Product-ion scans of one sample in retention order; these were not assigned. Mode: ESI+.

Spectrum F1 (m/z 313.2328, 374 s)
Peak m/z,Relative intensity
313.2327,232
150.0608,59
149.0582,1000
109.1003,23
106.0349,21
105.0325,357
95.0853,21

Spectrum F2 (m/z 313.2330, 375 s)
Peak m/z,Relative intensity
313.2332,282
293.2095,26
150.0604,62
149.0582,1000
106.0354,22
105.0324,370

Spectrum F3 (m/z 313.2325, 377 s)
Peak m/z,Relative intensity
313.2327,368
293.2079,21
150.0613,62
149.0585,1000
141.1258,31
106.0351,27
105.0322,355
95.0846,26
81.0696,21

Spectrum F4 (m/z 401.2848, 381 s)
Peak m/z,Relative intensity
401.2843,1000
399.2998,8
346.1434,8
345.1433,63
329.1914,8
289.0752,13
271.0661,11
267.0497,9
215.0229,12
197.0106,23
183.1136,8
178.9994,15
163.0744,12
149.0572,31
147.0446,10
121.1049,8
105.0322,12
95.0849,9
93.0689,10

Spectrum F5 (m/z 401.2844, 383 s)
Peak m/z,Relative intensity
401.2845,1000
399.2958,18
399.0790,10
346.1440,23
345.1404,106
329.2018,16
312.1905,9
311.1870,12
289.0780,19
285.0614,11
271.0699,10
267.0498,14
233.0250,9
215.0207,30
197.0104,33
179.0007,13
149.0580,70
133.9690,11
123.1182,9
105.0312,47
81.0694,12

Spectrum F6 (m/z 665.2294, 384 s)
Peak m/z,Relative intensity
663.4189,21
371.2074,34
353.1237,28
352.1211,207
351.1173,1000
339.1083,24
338.1048,159
337.1017,735

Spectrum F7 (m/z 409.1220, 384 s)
Peak m/z,Relative intensity
409.1238,1000
407.2313,50
405.1598,67
369.1653,50
327.1538,95
231.0290,149
215.0232,91
106.0333,61
105.0338,56

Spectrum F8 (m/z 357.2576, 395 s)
Peak m/z,Relative intensity
357.2570,785
164.0780,42
163.0734,1000
106.0351,37
105.0321,671

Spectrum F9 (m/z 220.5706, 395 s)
Peak m/z,Relative intensity
219.0145,64
216.0261,73
215.0201,1000
212.9835,44
209.0229,53
198.0163,53
197.0100,678
180.0011,38
178.9990,581
168.9914,214
160.9894,153
151.9810,35
150.9819,318
148.9895,46
146.9783,36
132.9718,37
116.9974,53
106.0348,129
105.0332,905
95.0482,141
77.0372,219
56.9609,34

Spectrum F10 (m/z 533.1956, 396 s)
Peak m/z,Relative intensity
522.1459,42
521.1414,116
505.1382,57
504.1357,310
503.1327,1000
399.1069,95
363.1259,105
362.1244,819
359.0771,43
341.0653,24
301.1067,25
215.0206,108
197.0097,52
178.9990,36
164.0761,106
163.0736,727
106.0351,61
105.0318,846

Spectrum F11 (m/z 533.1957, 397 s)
Peak m/z,Relative intensity
522.1467,41
521.1404,113
507.1261,26
505.1357,57
504.1351,310
503.1320,1000
400.1103,27
399.1057,99
364.1218,21
363.1281,67
362.1244,719
359.0755,58
341.0659,29
313.0924,27
301.1072,29
215.0201,134
197.0093,71
178.9992,48
164.0770,90
163.0733,747
160.9890,20
106.0358,81
105.0318,940

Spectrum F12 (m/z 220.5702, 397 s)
Peak m/z,Relative intensity
216.0223,102
215.0201,1000
212.9841,55
209.0246,44
200.9930,35
198.0138,61
197.0092,746
178.9979,468
168.9933,186
164.9842,34
160.9892,130
150.9819,396
149.9837,34
132.9717,68
116.9999,61
106.0362,133
105.0329,786
95.0489,130
77.0380,164

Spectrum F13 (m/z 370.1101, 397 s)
Peak m/z,Relative intensity
357.0417,26
311.0537,21
262.9885,25
254.0193,24
253.0142,159
235.0006,31
212.9803,51
210.0266,23
209.0248,70
191.0075,26
179.0001,25
168.9931,31
164.0776,56
163.0731,427
150.9807,84
132.9706,21
130.9778,36
106.0365,84
105.0318,1000
95.0481,29
81.0678,21
77.0393,33

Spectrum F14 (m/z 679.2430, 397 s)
Peak m/z,Relative intensity
366.1358,135
365.1319,627
339.1074,27
338.1047,190
337.1009,1000
335.2151,22

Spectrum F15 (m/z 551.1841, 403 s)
Peak m/z,Relative intensity
193.0840,70
163.0730,29
150.0604,103
149.0578,1000
105.0314,106

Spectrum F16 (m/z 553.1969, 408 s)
Peak m/z,Relative intensity
553.1976,1000
433.1626,9
432.1671,33
431.1620,174
431.0793,5
399.1137,5
361.1237,12
335.0999,7
334.0919,38
333.0904,220
243.0943,5
233.0742,17
164.0753,9
163.0729,35
149.0585,32
125.0946,8
106.0468,10
105.0326,22

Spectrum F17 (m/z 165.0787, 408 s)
Peak m/z,Relative intensity
106.0359,141
105.0333,1000
96.0508,29
95.0472,320
78.0410,21
77.0374,206

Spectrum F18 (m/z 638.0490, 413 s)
Peak m/z,Relative intensity
635.4211,92
539.2717,94
495.2486,220
451.2228,278
407.1959,314
373.2203,127
365.1286,212
363.1724,178
355.2094,424
338.2039,228
337.1992,1000
319.1876,147
291.2267,334
247.2017,466
221.1331,217
210.1149,109
188.0997,137
177.1091,491
166.0867,307
165.0876,117
147.0783,95
146.0929,134
144.0749,431
133.0832,836
124.0777,164
121.0619,234
89.0575,491
85.0990,120

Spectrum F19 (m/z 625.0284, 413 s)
Peak m/z,Relative intensity
625.0223,96
623.0189,204
622.6818,23
622.0163,1000
558.0046,36
539.9948,108
477.9795,41
475.9840,20
133.0829,23

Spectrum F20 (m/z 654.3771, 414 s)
Peak m/z,Relative intensity
654.3732,1000
652.7030,103
652.3665,201
652.0347,174
651.4451,47
651.3032,46
495.2464,73
451.2230,105
407.1967,103
365.1299,81
363.1704,57
354.1732,85
353.1714,472
338.1033,204
337.1965,105
337.1597,56
337.0978,590
336.1619,46
335.1608,211
291.2256,85
247.2007,166
188.1004,57
177.1087,167
166.0874,96
144.0739,125
133.0832,320
121.0629,71
89.0574,125

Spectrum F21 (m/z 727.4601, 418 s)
Peak m/z,Relative intensity
727.4537,1000
725.4559,33
724.9507,61
724.4439,65
495.2690,22
451.2422,35
407.2122,26
363.1883,12
292.2427,11
291.2388,60
248.2158,14
247.2113,71
221.1432,16
210.1225,15
188.1077,18
177.1166,70
166.0942,34
165.0942,21
155.1033,15
147.0833,22
144.0803,35
133.0888,127
124.0833,23
121.0674,32
102.0700,17
89.0616,72
87.0456,13
85.1031,12

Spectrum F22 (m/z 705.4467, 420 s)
Peak m/z,Relative intensity
705.4426,1000
703.9391,11
703.4417,27
702.9347,46
702.4343,74
495.2684,21
451.2430,31
407.2151,28
365.1463,24
363.1886,10
291.2401,50
248.2162,14
247.2130,64
221.1436,15
210.1237,9
188.1085,17
177.1177,51
166.0950,28
165.0955,23
149.1001,11
147.0841,19
144.0804,39
133.0894,107
124.0838,16
121.0676,28
102.0696,14
89.0620,54
85.1032,11

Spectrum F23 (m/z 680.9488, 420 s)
Peak m/z,Relative intensity
495.2706,165
451.2442,246
407.2144,215
366.1490,80
365.1465,357
337.1149,172
292.2438,86
291.2408,410
248.2158,91
247.2124,549
221.1454,137
210.1242,88
188.1081,127
177.1170,466
175.1012,75
166.0953,262
165.0953,184
149.1001,104
147.0837,156
144.0808,273
134.0918,72
133.0892,1000
124.0836,139
121.0675,291
102.0704,83
89.0621,552
87.0457,87
85.1035,78

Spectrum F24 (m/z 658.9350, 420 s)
Peak m/z,Relative intensity
495.2695,172
452.2448,68
451.2426,252
407.2157,232
363.1876,90
292.2442,85
291.2407,399
248.2157,151
247.2128,653
221.1443,137
210.1231,91
188.1091,132
177.1170,459
166.0952,242
165.0955,223
163.1164,66
149.1006,114
147.0843,171
144.0810,336
135.0836,67
134.0932,67
133.0893,1000
124.0831,86
121.0674,322
102.0698,128
89.0617,562
87.0459,121
85.1030,77

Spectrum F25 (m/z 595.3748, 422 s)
Peak m/z,Relative intensity
595.3714,1000
593.8699,9
593.3652,33
592.8632,63
592.3625,100
495.2694,17
451.2411,25
407.2152,23
363.1869,8
291.2391,27
248.2159,8
247.2114,49
221.1439,9
188.1085,9
177.1163,39
166.0950,18
165.0947,19
163.1155,9
149.0990,11
147.0836,16
144.0801,28
135.0846,8
133.0888,69
124.0841,8
121.0675,31
102.0698,11
89.0618,42
85.1035,12

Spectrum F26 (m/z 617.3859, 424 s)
Peak m/z,Relative intensity
617.3839,1000
615.3795,37
615.0436,32
614.8777,65
614.7105,23
614.3758,78
558.0285,63
540.0172,210
477.9993,75
476.0013,51
455.9969,35
451.2399,29
415.9810,30
413.9852,22
407.2114,21
393.9801,39
320.2361,27
319.2307,106
291.2371,30
247.2105,45
177.1167,45
166.0940,22
165.0928,19
149.0989,26
144.0813,23
133.0880,94
121.0675,43
89.0605,39

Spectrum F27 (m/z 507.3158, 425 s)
Peak m/z,Relative intensity
507.3176,1000
505.3142,102
504.8112,134
504.3067,166
463.2568,16
451.2378,33
407.2171,34
371.2191,18
353.2050,38
321.1301,18
291.2389,30
277.1006,23
247.2134,36
233.0736,23
221.1421,23
177.1147,31
165.0928,28
149.0988,26
149.0624,46
144.0804,17
133.0885,106
124.0862,16
121.0662,80
91.0559,21
89.0615,87
85.1041,26

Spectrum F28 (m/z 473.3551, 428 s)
Peak m/z,Relative intensity
473.3569,1000
471.3908,6
471.3054,13
428.3326,14
427.3292,47
409.3202,10
382.3257,11
381.3223,23
375.2476,5
371.2213,10
261.1153,6
252.0957,5
251.0829,6
243.1824,6
233.0840,5
231.0929,5
223.0681,7
187.1535,5
172.1174,12
159.1204,7
133.0893,13
121.0659,10
116.0553,14
89.0617,15

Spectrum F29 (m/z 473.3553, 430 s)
Peak m/z,Relative intensity
473.3593,1000
471.8041,7
471.3460,17
471.2809,7
427.3328,37
382.3347,8
381.3230,14
375.2085,11
371.2417,7
340.2832,7
251.0884,8
221.1453,7
221.0522,8
193.0522,8
177.1160,13
172.1198,24
133.0896,27
124.0830,12
116.0559,20
102.0693,8
89.0622,19
85.1031,7

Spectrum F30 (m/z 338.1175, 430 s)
Peak m/z,Relative intensity
338.1183,1000
131.0877,214
105.0377,349

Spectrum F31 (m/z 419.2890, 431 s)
Peak m/z,Relative intensity
419.2892,1000
371.2226,27
357.2390,12
353.2091,17
339.2286,7
333.1812,11
301.1492,28
293.1454,27
171.0672,12
164.0826,6
163.0800,82
161.0717,6
155.0724,7
142.0632,17
133.0908,7
105.0363,35
85.1049,6

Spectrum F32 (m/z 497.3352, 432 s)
Peak m/z,Relative intensity
497.3341,1000
495.3192,40
494.8288,90
494.3254,123
451.2203,11
419.2311,14
375.2078,11
333.1981,16
331.1843,14
321.1354,14
251.0849,13
241.2222,28
207.0559,11
178.1208,12
177.1176,36
166.0956,13
163.0794,15
144.0808,11
133.0896,81
89.0624,79
85.1042,18

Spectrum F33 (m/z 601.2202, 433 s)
Peak m/z,Relative intensity
601.2205,1000
599.3723,13
480.1855,28
479.1794,90
421.1369,8
409.1378,6
407.2139,5
383.1096,7
382.1081,55
381.1047,243
365.1434,14
261.2289,11
261.1149,9
234.0874,27
233.0848,212
177.1167,16
166.0953,5
163.0785,12
149.0644,8
144.0820,6
133.0893,23
121.0671,7
105.0346,6
89.0619,16
85.1026,5

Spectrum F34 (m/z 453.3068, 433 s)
Peak m/z,Relative intensity
453.3060,1000
451.8051,34
451.3074,60
450.7981,245
450.2984,323
433.3411,16
428.2730,14
377.2172,18
341.1881,14
277.1046,34
251.0853,40
251.0636,37
241.2092,18
233.0764,17
205.0529,17
195.0703,15
177.1201,25
149.0645,26
133.0880,91
102.0686,31
89.0616,79
71.0851,14

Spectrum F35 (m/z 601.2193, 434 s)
Peak m/z,Relative intensity
601.2194,1000
599.3700,7
481.1872,8
480.1833,39
479.1794,134
421.1390,8
383.1124,12
382.1083,45
381.1046,222
365.1448,8
261.2263,6
261.1172,11
234.0873,22
233.0844,168
177.1168,17
163.0797,7
149.0632,7
133.0891,23
121.0672,5
105.0370,6
89.0610,20

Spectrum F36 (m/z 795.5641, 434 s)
Peak m/z,Relative intensity
795.5642,1000
793.5480,11
792.6130,7
133.0885,11

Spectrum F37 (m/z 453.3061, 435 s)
Peak m/z,Relative intensity
453.3059,1000
451.8015,25
451.3029,115
450.7972,245
450.2985,305
428.7833,19
428.2824,51
409.1788,18
375.2132,17
341.1879,17
333.1976,19
296.2029,25
277.1013,23
275.1230,20
251.0861,32
251.0648,31
233.0746,28
223.0669,14
221.1427,14
218.1096,15
207.0570,16
177.1149,38
149.0610,25
133.0882,100
121.1056,15
89.0622,84
85.1020,18
80.0542,17

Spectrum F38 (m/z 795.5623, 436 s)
Peak m/z,Relative intensity
795.5630,1000
793.5446,5
133.0899,8

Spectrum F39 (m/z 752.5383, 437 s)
Peak m/z,Relative intensity
752.5387,391
751.5356,1000

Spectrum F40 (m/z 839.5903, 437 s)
Peak m/z,Relative intensity
839.5905,1000
837.5736,15
836.6440,7
835.6361,8
177.1159,6
133.0882,9
89.0619,6

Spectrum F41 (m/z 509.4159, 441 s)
Peak m/z,Relative intensity
507.3376,167
377.2286,61
375.2063,35
333.1968,101
327.2073,120
289.1677,55
283.1836,40
251.0863,34
239.1531,54
221.1457,41
178.1203,31
177.1158,367
169.1984,67
166.0919,28
144.0789,58
134.0912,78
133.0885,1000
127.1516,39
117.0951,61
111.1211,36
107.0714,40
105.0351,50
102.0702,32
90.0648,36
89.0611,849
87.0452,27
85.1031,221
71.0875,102

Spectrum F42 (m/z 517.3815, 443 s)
Peak m/z,Relative intensity
517.3826,1000
177.1157,6
133.0894,12
89.0615,8

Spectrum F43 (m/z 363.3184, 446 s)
Peak m/z,Relative intensity
340.7278,113
340.2257,314
321.1293,223
318.2083,114
296.1968,100
295.1091,101
278.1005,87
277.1010,368
271.1393,197
251.0858,491
249.1211,110
233.0766,403
225.0697,95
207.0599,386
205.0960,105
195.1269,140
189.0472,184
183.0805,91
181.0428,180
177.1171,90
163.0307,98
161.0675,165
151.0991,146
133.0886,423
99.1193,71
89.0622,1000
85.1032,143
71.0872,71

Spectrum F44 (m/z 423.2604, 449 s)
Peak m/z,Relative intensity
237.0574,49
199.0046,156
181.9970,46
180.9936,1000
162.9826,330
152.9980,418
134.9865,95

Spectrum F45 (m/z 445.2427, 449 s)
Peak m/z,Relative intensity
445.2430,252
443.3445,1000
389.1788,113
343.1723,20
333.1146,54
315.1040,85
259.0401,61
179.0716,69

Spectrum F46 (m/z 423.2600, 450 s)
Peak m/z,Relative intensity
237.0572,42
199.0043,150
181.9969,49
180.9935,1000
162.9825,348
152.9979,470
134.9868,114

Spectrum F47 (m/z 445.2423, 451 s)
Peak m/z,Relative intensity
445.2422,164
443.3442,1000
389.1784,78
333.1143,34
315.1038,54
259.0402,39
179.0716,53

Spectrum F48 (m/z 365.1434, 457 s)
Peak m/z,Relative intensity
365.1440,1000
243.1106,113
215.0280,102
105.0371,54

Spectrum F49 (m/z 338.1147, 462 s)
Peak m/z,Relative intensity
338.1169,1000
277.1020,188
251.0858,303
233.0702,172
207.0579,213
181.0389,148
105.0353,201

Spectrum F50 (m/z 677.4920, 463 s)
Peak m/z,Relative intensity
677.4922,1000
675.4561,18
675.4170,12
367.1562,8
366.1466,67
365.1430,373
338.1149,42
337.1122,203

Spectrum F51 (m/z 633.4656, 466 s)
Peak m/z,Relative intensity
633.4672,1000
631.4434,14
631.2557,49
630.4152,8
630.2527,103
630.1795,7
629.2510,6
508.2081,12
410.1361,26
409.1343,11
337.1078,9
262.1152,12
261.1184,17
133.0857,7

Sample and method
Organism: Homo sapiens
MS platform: maXis
Preparation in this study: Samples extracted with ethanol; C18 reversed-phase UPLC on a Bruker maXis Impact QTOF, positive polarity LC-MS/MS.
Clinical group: healthy late preterm infant
Method: C18 RP-UPLC maXis Impact positive mode
Material: feces
